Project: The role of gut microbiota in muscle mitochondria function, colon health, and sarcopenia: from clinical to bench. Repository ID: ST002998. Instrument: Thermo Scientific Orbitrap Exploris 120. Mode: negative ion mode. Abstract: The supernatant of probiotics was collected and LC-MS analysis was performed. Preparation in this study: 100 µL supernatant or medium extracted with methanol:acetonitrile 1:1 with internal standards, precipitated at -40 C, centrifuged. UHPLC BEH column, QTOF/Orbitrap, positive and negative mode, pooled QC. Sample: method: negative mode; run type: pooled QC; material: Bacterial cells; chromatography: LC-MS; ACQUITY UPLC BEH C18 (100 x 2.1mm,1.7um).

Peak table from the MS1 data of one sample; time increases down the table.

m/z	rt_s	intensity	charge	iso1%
205.0	122	8.7e4	-	-
689.4	122	7.2e4	-	-
392.2	123	1.4e6	1	19
761.4	123	1.1e5	-	-
729.4	123	9.1e4	-	-
495.2	123	8.3e4	-	-
213.1	124	5.6e5	-	-
602.3	124	3.5e5	1	40
256.1	124	3.4e5	-	-
709.4	124	3.2e5	1	66
737.4	124	1.5e5	1	48
165.0	124	1.3e5	-	-
530.3	124	1.1e5	-	-
284.3	124	8.3e4	-	-
206.0	124	8.1e4	-	-
157.1	124	7.5e4	-	-
780.5	124	7.4e4	-	-
326.2	124	1.3e6	-	-
364.2	124	9.7e5	-	-
173.1	124	8.7e5	-	-
143.0	124	6.9e5	-	-
379.1	124	5.1e5	-	-
195.1	124	2.3e5	-	-
194.0	124	2.2e5	-	-
499.2	124	1.7e5	-	-
514.2	124	1.3e5	-	-
513.2	124	9.6e4	-	-
244.1	124	8.9e4	-	-
125.0	124	8.7e4	-	-
699.4	124	8.1e4	-	-
368.2	125	8.5e5	1	23
404.2	125	8.2e5	-	-
273.1	125	6.9e5	1	19
399.1	125	4.1e5	1	36
222.1	125	3.1e5	-	-
545.2	125	2.2e5	1	48
219.1	125	1.5e5	-	-
431.2	125	1.5e5	-	-
112.0	126	8.0e5	-	-
342.1	126	6.9e5	-	-
100.0	126	5.3e5	-	-
399.3	126	5.2e5	1	29
245.1	126	3.5e5	-	-
329.1	126	3.4e5	-	-
296.1	126	3.0e5	1	33
209.0	126	2.7e5	-	-
506.2	126	2.5e5	-	-
333.0	126	1.4e5	-	-
258.1	126	1.3e5	-	-
319.2	126	1.0e5	-	-
211.1	126	1.0e5	-	-
383.2	126	9.6e4	-	-
326.2	126	2.3e6	1	18
160.0	126	2.0e6	-	-
325.0	126	1.3e6	-	-
176.1	126	1.0e6	-	-
108.0	126	9.8e5	-	-
185.0	126	7.5e5	-	-
263.1	126	6.2e5	1	22
496.3	126	4.3e5	1	25
480.2	126	3.7e5	-	-
341.1	126	2.9e5	-	-
516.2	126	2.9e5	-	-
526.2	126	2.6e5	1	32
473.3	126	2.6e5	-	-
478.2	126	2.2e5	-	-
166.0	126	1.9e5	-	-
524.2	126	1.9e5	1	26
492.2	126	1.7e5	-	-
466.2	126	1.4e5	-	-
415.1	126	9.0e4	-	-
364.2	127	1.8e6	1	19
226.1	127	9.8e5	-	-
427.2	127	3.6e5	-	-
517.3	127	2.2e5	-	-
518.2	127	2.1e5	1	50
531.3	127	2.1e5	-	-
500.2	127	1.6e5	-	-
526.4	127	1.6e5	1	53
318.1	127	1.1e5	-	-
628.3	127	9.6e4	-	-
351.1	127	8.4e4	-	-
228.1	127	8.3e4	-	-
115.0	128	1.9e6	-	-
445.2	128	1.2e6	1	22
408.1	128	6.1e5	1	22
348.2	128	5.3e5	-	-
452.2	128	4.6e5	-	-
441.1	128	4.4e5	-	-
165.1	128	8.7e4	-	-
374.2	128	2.3e6	-	-
158.1	128	1.9e6	-	-
328.2	128	1.6e6	1	15
443.3	128	6.8e5	-	-
376.2	128	5.5e5	-	-
298.2	128	3.7e5	-	-
261.1	128	3.3e5	-	-
246.1	128	2.8e5	-	-
253.1	128	1.9e5	-	-
412.2	128	1.6e5	-	-
